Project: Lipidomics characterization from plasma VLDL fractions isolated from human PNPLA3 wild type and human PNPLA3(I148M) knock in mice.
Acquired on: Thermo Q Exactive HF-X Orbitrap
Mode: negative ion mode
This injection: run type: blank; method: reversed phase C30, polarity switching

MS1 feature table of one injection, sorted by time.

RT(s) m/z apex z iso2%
1132 247.7953 1.0e5 - -
1132 428.1022 9.2e4 - -
1133 610.8434 9.4e4 - -
1133 610.5674 8.8e4 - -
1133 511.4948 7.7e4 - -
1133 224.8644 1.8e5 - -
1133 306.9195 1.3e5 - -
1133 637.5952 1.2e5 - -
1133 454.4359 1.2e5 - -
1133 231.0488 9.7e4 - -
1134 231.1101 1.2e5 - -
1134 397.3689 1.2e5 - -
1134 313.0465 1.0e5 - -
1134 708.6969 9.2e4 - -
1136 230.0976 1.2e5 - -
1136 500.9069 1.1e5 - -
1136 514.9217 9.6e4 - -
1136 317.9656 9.0e4 - -
1137 852.9645 1.2e5 - -
1138 840.9466 1.4e5 - -
1138 371.9014 1.1e5 - -
1138 349.8754 9.2e4 - -
1138 702.5885 8.7e4 - -
1139 608.8465 1.5e5 - -
1139 371.1689 1.0e5 - -
1139 295.0361 8.8e4 - -
1139 656.8875 8.7e4 - -
1139 511.4366 8.5e4 - -
1139 235.9193 7.5e4 - -
1140 735.7258 1.1e5 - -
1140 725.5548 1.1e5 - -
1140 558.5033 1.0e5 - -
1140 553.4819 1.2e5 - -
1140 456.8982 1.1e5 - -
1140 483.4247 1.0e5 - -
1140 665.6489 1.0e5 - -
1141 296.9820 1.4e5 - -
1141 525.5155 1.1e5 - -
1141 1305.9541 1.1e5 - -
1141 595.5293 9.0e4 - -
1141 521.9145 8.6e4 - -
1141 624.8594 8.5e4 - -
1141 346.9975 7.5e4 - -
1142 294.1795 1.2e5 - -
1142 1533.9565 1.2e5 - -
1142 697.6611 1.1e5 - -
1142 227.0281 9.9e4 - -
1142 282.9427 9.6e4 - -
1142 249.4391 8.4e4 - -
1142 225.8970 8.2e4 - -
1143 515.4545 1.0e5 - -
1143 583.5547 9.9e4 - -
1143 691.6981 9.5e4 - -
1143 292.0903 8.8e4 - -
1144 577.5580 9.9e4 - -
1144 371.9017 7.8e4 - -
1145 471.9428 7.7e4 - -
1146 756.9462 1.1e5 - -
1146 511.4968 9.0e4 - -
1147 287.0695 1.4e5 - -
1147 694.9580 1.2e5 - -
1147 457.1669 1.1e5 - -
1147 285.9675 8.9e4 - -
1147 266.9103 1.5e5 - -
1147 535.5106 1.0e5 - -
1147 622.6236 1.0e5 - -
1148 514.8937 1.3e5 - -
1148 357.1167 1.3e5 - -
1148 677.6826 1.0e5 - -
1148 737.7043 9.8e4 - -
1148 386.1296 9.5e4 - -
1148 506.8724 8.2e4 - -
1148 375.1645 8.0e4 - -
1148 308.9967 7.9e4 - -
1149 243.0604 1.1e5 - -
1149 204.9402 8.6e4 - -
1150 248.8297 1.4e5 - -
1150 221.9995 1.2e5 - -
1150 362.9416 1.0e5 - -
1150 1933.9336 9.5e4 - -
1150 644.9606 9.5e4 - -
1150 230.0415 9.3e4 - -
1150 664.6700 9.0e4 - -
1150 472.9124 8.2e4 - -
1151 763.6055 1.1e5 - -
1151 552.9431 9.0e4 - -
1151 294.1795 8.1e4 - -
1151 522.9122 7.3e4 - -
1152 414.1250 1.2e5 - -
1152 259.9359 1.2e5 - -
1152 508.8939 1.0e5 - -
1153 543.4876 1.5e5 - -
1153 492.8564 1.1e5 - -
1153 807.7805 1.1e5 - -
1153 278.1110 1.0e5 - -
1153 727.6503 1.0e5 - -
1153 854.9618 9.0e4 - -
1153 595.5289 1.3e5 - -
1153 654.8259 1.3e5 - -
1153 636.6396 1.3e5 - -
1153 250.1596 1.2e5 - -
1153 264.9344 1.2e5 - -
1153 238.9319 1.2e5 - -
1153 399.9602 1.2e5 - -
1153 709.6748 9.5e4 - -
1153 594.9634 8.6e4 - -
1155 455.1519 1.4e5 - -
1155 228.9054 1.3e5 - -
1155 250.9809 1.1e5 - -
1155 581.5125 1.1e5 - -
1156 1633.9478 1.4e5 - -
1156 635.5553 1.3e5 - -
1156 317.0966 1.2e5 - -
1156 472.9362 1.2e5 - -
1156 641.4610 1.2e5 - -
1156 466.9447 1.0e5 - -
1156 371.1685 7.6e4 - -
1157 852.9648 1.6e5 - -
1157 229.0501 1.5e5 - -
1157 411.3851 1.2e5 - -
1157 249.1166 1.1e5 - -
1157 500.9067 1.1e5 - -
1157 541.5087 1.1e5 - -
1157 250.9643 1.1e5 - -
1157 458.8949 9.2e4 - -
1157 663.5864 8.5e4 - -
1157 593.5538 8.0e4 - -
1158 1533.9560 1.2e5 - -
1158 610.5666 1.2e5 - -
1158 550.9454 1.1e5 - -
1158 344.0912 8.9e4 - -
1158 644.9612 8.9e4 - -
1160 224.8665 2.0e5 - -
1160 342.0534 1.2e5 - -
1160 530.4706 8.9e4 - -
1160 664.6704 8.0e4 - -
1160 384.0828 1.1e5 - -
1160 241.0948 1.1e5 - -
1160 212.9877 8.5e4 - -
1161 443.3734 9.5e4 - -
1161 556.8726 9.3e4 - -
1162 535.5106 1.4e5 - -
1162 568.8927 1.1e5 - -
1162 300.0817 1.0e5 - -
1163 266.9102 8.2e4 - -
1163 582.9098 7.2e4 - -
1164 669.4922 1.5e5 - -
1164 257.1255 7.6e4 - -
1165 221.1543 1.1e5 - -
1167 455.1519 1.3e5 - -
1167 273.1205 1.0e5 - -
1167 466.9446 9.3e4 - -
1167 1667.9622 1.1e5 - -
1167 208.0726 1.1e5 - -
1167 588.8356 1.1e5 - -
1167 458.8949 1.0e5 - -
1167 677.6217 8.8e4 - -
1167 204.9700 7.8e4 - -
1168 303.9141 1.4e5 - -
1168 1533.9544 1.2e5 - -
1168 341.1586 9.7e4 - -
1168 656.8860 8.9e4 - -
1168 599.5516 8.1e4 - -
1168 335.0518 7.7e4 - -
1168 428.1016 7.1e4 - -
1169 610.5667 1.5e5 - -
1169 638.6212 1.1e5 - -
1169 644.9611 1.0e5 - -
1169 840.9460 9.9e4 - -
1169 763.7562 9.9e4 - -
1169 371.9016 9.8e4 - -
1169 835.8133 8.6e4 - -
1170 663.5872 1.0e5 - -
1170 454.4358 9.0e4 - -
1170 521.9151 8.6e4 - -
1171 483.4248 1.1e5 - -
1171 508.8934 9.4e4 - -
1172 372.1271 1.2e5 - -
1172 586.8378 9.8e4 - -
1173 637.5947 1.1e5 - -
1173 204.9402 1.0e5 - -
1173 443.3728 7.8e4 - -
1174 1266.9872 8.3e4 - -
1174 216.1178 1.8e5 - -
1174 492.8566 1.2e5 - -
1174 514.8942 1.1e5 - -
1174 244.1066 8.2e4 - -
1174 1667.9587 8.1e4 - -
1175 594.9641 1.4e5 - -
1175 588.8351 1.3e5 - -
1175 250.1597 1.2e5 - -
1175 264.9344 1.1e5 - -
1175 278.1111 1.1e5 - -
1175 552.9430 9.0e4 - -
1175 247.7953 8.7e4 - -
1176 556.8711 9.3e4 - -
1176 262.9896 7.8e4 - -
1177 200.9191 1.5e5 - -
1177 238.9319 1.2e5 - -
1177 534.9312 1.1e5 - -
1177 243.0605 1.1e5 - -
1177 386.1301 1.1e5 - -
1177 586.5345 8.8e4 - -
1178 284.9429 1.4e5 - -
1178 239.1294 8.4e4 - -
1178 281.9864 7.8e4 - -
1179 353.9549 1.6e5 - -
1179 522.9115 1.2e5 - -
1179 656.8240 1.1e5 - -
1179 228.9053 9.9e4 - -
1179 635.5240 9.3e4 - -
1180 221.9995 1.1e5 - -
1180 483.4247 9.0e4 - -
1180 296.9822 8.1e4 - -
1180 542.8559 7.4e4 - -
1181 282.9428 1.4e5 - -
1181 249.1185 1.2e5 - -
1181 581.5124 1.2e5 - -
1181 346.9974 1.2e5 - -
1181 577.5571 1.2e5 - -
1181 511.4368 1.1e5 - -
1181 221.1544 9.2e4 - -
1182 549.5263 1.4e5 - -
1182 471.9434 1.3e5 - -
1182 345.9829 1.1e5 - -
1182 733.6835 7.5e4 - -
1182 554.5054 2.5e5 - -
1182 313.0467 1.5e5 - -
1182 538.9268 1.2e5 - -
1182 466.9452 1.2e5 - -
1182 611.5872 1.1e5 - -
1182 374.9069 9.8e4 - -
1182 467.9483 9.5e4 - -
1183 737.5829 1.6e5 - -
1183 1065.9931 8.5e4 - -
1183 308.9968 7.7e4 - -
1184 259.9359 1.2e5 - -
1184 753.5840 9.4e4 - -
1184 227.0281 8.8e4 - -
1184 238.0076 8.8e4 - -
1185 521.9149 1.2e5 - -
1185 372.1272 1.1e5 - -
1185 654.8263 1.1e5 - -
1185 656.8863 1.1e5 - -
1186 808.7846 1.7e5 - -
1186 241.0947 1.6e5 - -
1186 835.8134 1.3e5 - -
1186 469.4267 1.3e5 - -
1186 362.8761 1.3e5 - -
1186 230.0414 1.2e5 - -
1186 498.4430 1.1e5 - -
1186 315.0820 8.9e4 - -
1186 276.1038 7.9e4 - -
1187 218.0780 1.2e5 - -
1187 362.9418 8.5e4 - -
1187 443.3735 8.2e4 - -
1187 511.4963 7.7e4 - -
1188 637.5951 1.9e5 - -
1188 618.8675 1.7e5 - -
1188 295.0360 1.1e5 - -
1188 694.9583 1.0e5 - -
1188 678.6861 9.3e4 - -
1189 355.0871 1.6e5 - -
1189 300.9761 1.3e5 - -
1189 506.8721 1.3e5 - -
1190 511.4553 1.2e5 - -
1190 664.6706 1.1e5 - -
1191 358.0863 1.7e5 - -
1191 457.1673 1.0e5 - -
1191 641.4612 9.2e4 - -
1192 246.9775 1.5e5 - -
1192 337.9064 1.2e5 - -
1192 426.9512 1.0e5 - -
1192 426.9852 9.9e4 - -
1192 287.0695 9.7e4 - -
1193 224.8631 1.9e5 - -
1193 725.5551 1.2e5 - -
1193 467.9485 1.2e5 - -
1193 563.5417 9.2e4 - -
1193 292.0905 8.8e4 - -
1194 719.5874 1.9e5 - -
1194 702.5886 1.2e5 - -
1194 765.7355 1.2e5 - -
1194 525.5153 1.1e5 - -
1194 514.8942 9.7e4 - -
1195 586.8385 1.3e5 - -
1195 218.0781 1.2e5 - -
1195 644.9616 1.0e5 - -
1195 542.8554 9.4e4 - -
1195 314.1095 8.2e4 - -
1196 638.6206 1.3e5 - -
1196 599.5517 1.1e5 - -
1196 262.0753 8.4e4 - -
1197 1012.8756 1.3e5 - -
1197 230.0975 1.3e5 - -
1197 443.3736 1.2e5 - -
1197 763.6056 1.1e5 - -
1197 343.1741 1.0e5 - -
1197 342.0534 1.0e5 - -
1197 204.9699 9.2e4 - -
1197 202.9179 8.6e4 - -
1198 794.9514 2.0e5 - -
1198 306.9194 1.4e5 - -
1198 621.4902 1.2e5 - -
1198 625.6048 1.1e5 - -
1198 720.5910 8.1e4 - -
1199 753.5863 1.1e5 - -
1199 854.9624 1.0e5 - -
1199 781.6150 9.2e4 - -
1199 486.9521 8.5e4 - -
1199 639.6230 8.3e4 - -
1200 329.1586 1.5e5 - -
1200 744.5987 7.7e4 - -
1201 1165.9884 2.0e5 - -
1201 836.8161 1.1e5 - -
1201 281.9864 1.1e5 - -
1202 539.4874 1.5e5 - -
1202 221.9995 1.1e5 - -
1202 300.9761 1.1e5 - -
1202 693.6582 7.6e4 - -
1203 250.9808 1.2e5 - -
1203 694.9580 1.1e5 - -
1203 556.8720 8.5e4 - -
1203 594.9635 1.5e5 - -
1203 574.8851 1.4e5 - -
1203 483.4248 1.1e5 - -
1204 454.4357 1.3e5 - -
1204 611.5857 7.1e4 - -
1205 1767.9559 1.0e5 - -
1205 490.8591 9.7e4 - -
1206 348.8699 1.7e5 - -
1206 204.9402 1.1e5 - -
1207 208.0726 8.9e4 - -
1208 384.9486 2.1e5 - -
1208 399.9600 1.2e5 - -
1208 262.9897 9.5e4 - -
1209 236.9301 1.4e5 - -
1209 526.4937 1.2e5 - -
1209 567.5622 1.2e5 - -
1209 295.0362 1.1e5 - -
1210 1029.8734 1.3e5 - -
1210 244.1067 9.7e4 - -
1210 530.4710 9.6e4 - -
1210 243.0605 9.5e4 - -
1210 218.0779 8.9e4 - -
1210 278.1110 1.2e5 - -
1210 460.8921 1.0e5 - -
1210 542.8550 8.6e4 - -
1211 539.5295 1.3e5 - -
1211 644.9616 1.3e5 - -
1211 457.1672 1.2e5 - -
1211 605.5895 1.1e5 - -
1211 230.0416 9.9e4 - -
1211 535.9354 8.1e4 - -
1213 249.0231 1.5e5 - -
1213 230.0975 1.2e5 - -
1213 426.9512 1.2e5 - -
1213 641.4606 9.2e4 - -
1213 490.8593 9.0e4 - -
1214 793.6299 1.7e5 - -
1214 238.9319 1.5e5 - -
1214 514.8942 1.3e5 - -
1215 228.9054 1.7e5 - -
1215 581.5794 1.4e5 - -
1215 301.5250 1.1e5 - -
1215 204.9700 9.0e4 - -
1216 665.6493 2.2e5 - -
1216 236.9298 1.4e5 - -
1216 1633.9500 1.2e5 - -
1216 345.9830 1.2e5 - -
1216 511.4365 1.1e5 - -
1216 744.9543 9.8e4 - -
1216 563.5416 9.6e4 - -
1216 584.8416 9.4e4 - -
1217 663.5872 2.1e5 - -
1217 249.2192 2.0e5 - -
1217 248.8285 1.5e5 - -
1217 221.1543 1.4e5 - -
1217 618.8679 1.3e5 - -
1217 988.9200 1.2e5 - -
1217 467.9483 1.1e5 - -
1218 282.9426 1.3e5 - -
1218 300.9762 9.4e4 - -
1218 534.9306 8.9e4 - -
1218 725.5547 1.8e5 - -
1218 1733.9429 1.7e5 - -
1218 200.9191 1.3e5 - -
1218 208.0725 1.0e5 - -
1218 331.1128 8.9e4 - -
1219 817.8411 1.0e5 - -
1220 637.5947 1.8e5 - -
1220 753.7236 1.8e5 - -
1220 227.0282 1.1e5 - -
1220 287.0694 1.1e5 - -
1220 427.1565 1.0e5 - -
1221 301.1153 1.3e5 - -
1221 239.1293 1.2e5 - -
1221 483.4250 1.0e5 - -
1222 384.0835 1.3e5 - -
1222 284.9429 1.3e5 - -
